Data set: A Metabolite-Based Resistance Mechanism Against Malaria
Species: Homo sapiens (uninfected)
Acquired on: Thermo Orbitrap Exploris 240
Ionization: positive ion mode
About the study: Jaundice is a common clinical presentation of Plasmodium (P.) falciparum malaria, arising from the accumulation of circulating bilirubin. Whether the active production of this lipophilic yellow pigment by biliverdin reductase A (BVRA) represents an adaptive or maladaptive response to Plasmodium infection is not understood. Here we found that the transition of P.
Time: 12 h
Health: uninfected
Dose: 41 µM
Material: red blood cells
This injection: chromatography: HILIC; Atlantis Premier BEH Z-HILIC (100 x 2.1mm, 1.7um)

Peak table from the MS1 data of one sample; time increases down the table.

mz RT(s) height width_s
759.401 912 5.3e5 9
840.165 912 1.4e5 3
794.788 912 1.0e5 8
886.232 912 8.0e4 9
759.601 913 3.0e5 6
850.390 913 1.3e5 11
832.271 913 9.4e4 26
801.365 913 9.0e4 16
800.049 914 1.5e5 18
894.466 914 1.1e5 14
798.579 914 9.6e4 7
757.701 914 9.2e4 13
802.418 914 9.0e4 6
795.104 914 7.4e4 9
798.000 915 1.6e5 5
805.686 915 1.3e5 9
798.052 915 1.0e5 9
845.165 915 9.9e4 9
801.419 915 7.6e4 8
804.629 915 6.8e4 6
887.879 915 5.9e4 6
842.387 916 1.4e5 26
885.742 916 1.3e5 4
892.351 916 1.1e5 9
891.704 916 1.0e5 18
805.791 916 9.5e4 7
832.342 916 8.8e4 14
846.440 916 8.2e4 6
837.886 916 8.2e4 7
405.009 917 4.5e5 8
893.058 917 3.1e5 9
589.043 917 2.4e5 8
844.274 917 1.9e5 10
422.035 917 1.9e5 8
896.347 917 1.6e5 3
885.685 917 1.1e5 23
888.351 917 1.1e5 8
796.051 917 1.1e5 9
794.893 917 1.1e5 4
888.408 917 9.7e4 6
896.761 917 9.4e4 6
795.997 917 7.5e4 15
849.220 917 5.9e4 8
273.253 917 5.3e4 89
841.834 918 2.5e5 4
721.478 918 1.1e5 6
793.893 918 1.0e5 14
839.665 918 9.0e4 13
797.736 918 8.4e4 16
793.997 918 8.1e4 5
611.025 918 7.4e4 7
798.842 918 7.1e4 13
845.551 918 1.3e5 8
714.725 918 1.1e5 8
754.998 918 1.0e5 4
885.631 919 1.5e5 12
899.581 919 9.3e4 9
892.761 919 9.0e4 13
893.819 919 8.2e4 5
760.096 919 7.0e4 6
758.349 919 6.3e4 9
857.067 920 1.4e5 8
841.999 920 1.3e5 8
800.577 920 1.1e5 8
758.600 920 9.9e4 18
887.292 920 9.0e4 7
838.553 920 9.0e4 5
795.945 920 6.1e4 6
759.702 921 1.4e5 19
758.501 921 1.4e5 5
844.941 921 1.2e5 17
888.055 921 1.1e5 19
893.587 921 1.1e5 10
843.165 921 1.1e5 20
797.684 921 9.1e4 19
839.072 921 9.0e4 7
887.998 921 7.9e4 14
756.349 921 7.4e4 20
893.761 922 1.7e5 10
843.220 922 1.5e5 48
794.734 922 1.4e5 11
800.419 922 1.3e5 7
799.996 922 1.3e5 9
846.165 922 1.2e5 17
756.499 922 1.2e5 17
762.399 922 8.6e4 8
840.886 922 6.9e4 18
886.523 922 6.1e4 7
760.150 922 5.0e4 8
125.986 923 3.8e5 196
779.882 923 1.6e5 36
891.527 923 1.4e5 13
793.207 923 1.2e5 12
797.632 923 1.1e5 24
896.819 923 9.5e4 5
846.219 923 7.3e4 9
890.057 924 1.1e5 6
850.169 924 1.1e5 16
895.585 924 1.0e5 8
802.313 924 9.4e4 6
858.225 924 7.9e4 5
104.070 924 5.4e4 11
798.158 925 2.2e5 9
885.630 925 1.4e5 8
800.313 925 1.4e5 20
838.219 925 1.1e5 6
890.117 925 1.1e5 8
714.808 925 1.1e5 9
891.353 925 9.2e4 17
795.420 925 8.3e4 14
838.497 925 5.7e4 10
721.382 926 2.5e5 12
842.221 926 1.4e5 23
758.700 926 1.3e5 27
845.719 926 1.3e5 11
756.549 926 1.3e5 17
723.479 926 1.2e5 11
210.109 926 1.1e5 53
838.608 926 1.0e5 25
840.777 926 9.8e4 17
714.557 926 9.6e4 6
850.114 926 7.8e4 5
895.762 926 7.1e4 7
805.477 926 6.2e4 17
167.012 927 4.1e5 342
797.894 927 1.4e5 12
885.797 927 1.1e5 25
801.207 927 9.2e4 9
794.367 927 6.9e4 10
892.644 927 6.7e4 6
757.651 928 2.4e5 6
894.525 928 1.9e5 5
796.368 928 1.7e5 25
756.449 928 1.3e5 13
850.225 928 1.2e5 9
805.740 928 1.1e5 6
839.777 928 1.0e5 40
759.100 928 9.6e4 16
759.998 928 9.0e4 10
756.297 928 8.9e4 7
892.528 928 7.6e4 9
857.969 928 7.1e4 4
838.941 929 2.6e5 6
838.108 929 1.4e5 22
796.105 929 1.3e5 8
721.573 929 1.3e5 6
797.788 929 1.1e5 19
797.579 929 9.6e4 15
796.473 929 8.6e4 6
88.574 929 6.1e4 5
842.999 930 1.9e5 10
144.956 930 1.7e5 157
843.055 930 1.7e5 7
797.736 930 1.3e5 18
844.999 930 1.3e5 10
841.888 930 1.2e5 21
845.661 930 9.9e4 13
888.996 930 9.4e4 12
890.234 930 8.7e4 9
798.315 930 2.0e5 7
842.054 930 1.1e5 29
839.220 930 1.1e5 15
793.893 930 1.0e5 8
887.525 930 9.5e4 10
845.441 930 7.6e4 13
723.144 931 1.6e5 14
846.885 931 1.5e5 36
723.096 931 1.5e5 7
802.472 931 1.2e5 9
759.751 931 1.1e5 26
882.634 931 9.6e4 9
839.831 931 7.8e4 12
838.163 932 2.1e5 17
896.582 932 1.9e5 11
794.683 932 1.7e5 8
795.998 932 1.5e5 13
798.842 932 1.0e5 11
892.762 932 1.0e5 6
837.996 932 9.3e4 17
845.884 932 8.3e4 4
893.702 932 7.7e4 9
352.245 932 7.5e4 46
888.703 932 7.5e4 8
250.177 932 7.3e4 57
125.071 932 6.8e4 7
897.523 932 6.7e4 8
844.607 933 2.7e5 6
844.831 933 1.5e5 28
798.684 933 1.3e5 19
813.162 933 1.3e5 11
885.854 933 1.0e5 11
374.301 933 6.1e4 7
892.293 934 1.8e5 8
151.096 934 1.3e5 249
794.946 934 1.1e5 23
847.052 934 9.7e4 6
888.469 934 7.6e4 7
835.439 934 7.1e4 9
796.737 935 2.0e5 13
843.331 935 1.9e5 16
800.208 935 1.8e5 6
799.892 935 1.7e5 12
779.244 935 1.0e5 7
93.464 935 6.4e4 5
798.262 936 1.8e5 13
838.664 936 1.5e5 9
837.162 936 1.4e5 10
840.164 936 1.2e5 26
888.053 936 1.1e5 6
892.468 936 9.3e4 7
848.768 936 9.1e4 6
894.053 937 2.1e5 11
842.611 937 1.9e5 17
895.702 937 1.6e5 11
896.231 937 1.2e5 16
838.277 937 1.0e5 9
841.723 938 5.2e5 18
798.947 938 1.4e5 9
798.578 938 1.3e5 13
758.150 938 1.2e5 7
805.740 938 1.0e5 5
887.465 938 8.2e4 11
723.240 939 1.9e5 6
797.895 939 1.5e5 19
839.164 939 1.4e5 9
850.390 939 1.4e5 17
796.052 939 1.2e5 11
845.330 939 1.1e5 6
74.097 939 7.9e4 9
840.221 940 2.8e5 7
800.102 940 2.6e5 15
759.100 940 2.2e5 6
844.110 940 1.9e5 9
842.554 940 1.9e5 19
800.155 940 1.7e5 23
838.774 940 1.6e5 18
758.550 940 1.4e5 9
888.997 940 1.4e5 11
799.789 940 1.2e5 10
757.751 940 1.1e5 8
714.808 940 9.8e4 8
298.187 941 5.7e5 8
842.944 941 2.1e5 12
840.777 941 1.6e5 13
894.467 941 1.4e5 8
794.892 941 1.3e5 10
88.562 941 6.2e4 19
893.528 941 2.1e5 23
801.418 941 1.8e5 7
843.000 941 1.8e5 4
799.737 941 1.8e5 9
850.279 941 1.5e5 6
888.115 941 1.5e5 29
794.840 941 1.5e5 16
887.349 941 1.3e5 17
885.964 941 9.8e4 6
886.527 941 9.7e4 6
157.133 941 5.5e4 6
891.411 942 1.8e5 16
896.641 942 1.8e5 8
800.261 942 1.5e5 9
896.761 942 1.3e5 23
890.055 942 1.3e5 9
891.353 942 1.2e5 6
487.212 942 1.0e5 4
837.830 942 8.0e4 7
68.129 943 4.2e5 5
846.605 943 2.2e5 5
799.839 943 2.1e5 10
894.290 943 1.7e5 14
846.941 943 1.6e5 12
845.828 943 1.5e5 23
892.701 943 9.8e4 10
760.399 943 8.9e4 5
893.471 944 3.0e5 16
842.054 944 2.9e5 5
844.718 944 2.1e5 15
891.821 944 1.8e5 15
802.102 944 1.8e5 12
802.260 944 1.6e5 6
838.440 944 1.5e5 11
838.497 944 1.4e5 7
796.632 944 1.4e5 13
895.466 944 1.3e5 10
845.777 944 1.1e5 7
758.400 944 8.7e4 14
657.122 944 8.5e4 10
893.058 945 3.9e5 11
844.662 945 3.7e5 6
892.880 945 2.3e5 29
850.335 945 2.2e5 14
723.526 945 2.2e5 12
894.408 945 2.1e5 33
893.588 945 1.8e5 16
779.699 946 4.4e5 13
857.769 946 3.7e5 11
846.774 946 2.4e5 26
837.386 946 2.2e5 7
850.499 946 2.1e5 11
843.110 946 2.1e5 9
843.276 946 2.0e5 21
848.054 946 1.8e5 7
756.550 946 1.8e5 10
892.527 946 1.7e5 7
896.289 946 1.6e5 31
838.053 946 1.5e5 25
839.665 946 1.5e5 16
688.502 946 1.4e5 15
131.118 946 1.3e5 183
887.113 946 1.2e5 6
896.702 946 1.2e5 14
671.074 946 1.1e5 7
796.790 947 5.0e5 20
757.601 947 4.9e5 8
840.443 947 4.3e5 10
892.233 947 3.1e5 7
889.880 947 3.0e5 19
846.663 947 2.5e5 27
779.882 947 2.4e5 8
843.164 947 2.4e5 9
170.117 947 2.4e5 69
794.103 947 2.2e5 19
759.151 947 2.1e5 8
714.642 947 2.0e5 11
796.473 947 1.8e5 23
188.128 947 1.7e5 62
798.525 947 1.7e5 14
800.367 947 1.7e5 11
759.998 947 1.5e5 9
669.078 947 1.5e5 14
892.469 947 1.4e5 8
203.223 947 1.3e5 35
93.476 947 1.3e5 66
888.585 947 1.3e5 7
841.000 948 5.5e5 16
893.352 948 5.2e5 9
721.287 948 4.6e5 11
889.822 948 4.4e5 5
779.608 948 4.4e5 13
799.580 948 4.4e5 15
721.430 948 4.2e5 6
307.083 948 3.5e5 7
800.048 948 3.4e5 5
838.719 948 3.3e5 7
888.055 948 2.5e5 8
68.241 948 2.5e5 7
894.172 948 2.5e5 6
798.632 948 2.4e5 23
800.419 948 2.3e5 14
760.148 948 2.2e5 16
805.687 948 2.2e5 7
891.586 948 2.1e5 14
838.273 948 2.0e5 19
184.073 948 1.9e5 11
850.447 948 1.9e5 14
721.478 948 1.8e5 21
857.067 948 1.8e5 20
779.973 948 1.7e5 20
74.060 948 1.7e5 379
897.821 948 1.6e5 12
796.579 948 1.6e5 7
798.893 948 1.6e5 11
802.420 948 1.6e5 11
632.131 948 1.5e5 7
840.721 948 1.4e5 22
886.467 948 1.4e5 9
688.638 948 1.3e5 8
651.104 948 1.3e5 16
793.734 948 1.2e5 9
93.464 948 9.1e4 51
893.235 949 5.5e5 11
721.239 949 4.8e5 16
840.388 949 4.8e5 37
844.056 949 3.6e5 12
798.369 949 3.5e5 8
842.442 949 3.4e5 9
885.685 949 2.7e5 15
857.869 949 2.6e5 11
762.149 949 2.5e5 8
840.887 949 2.3e5 8
893.648 949 2.3e5 8
887.997 949 2.2e5 16
666.069 949 2.0e5 11
714.474 949 1.9e5 7
885.799 949 1.9e5 10
889.467 949 1.8e5 7
308.090 949 1.5e5 8
802.313 949 1.4e5 8
793.996 949 1.3e5 26
93.488 949 1.3e5 59
832.342 949 1.3e5 7
175.119 949 1.3e5 7
888.529 949 1.2e5 14
845.998 949 1.2e5 19
760.349 949 1.2e5 17
836.773 949 1.2e5 8
98.974 949 1.2e5 12
795.788 949 1.1e5 9
888.822 949 1.0e5 29
88.568 949 9.6e4 64
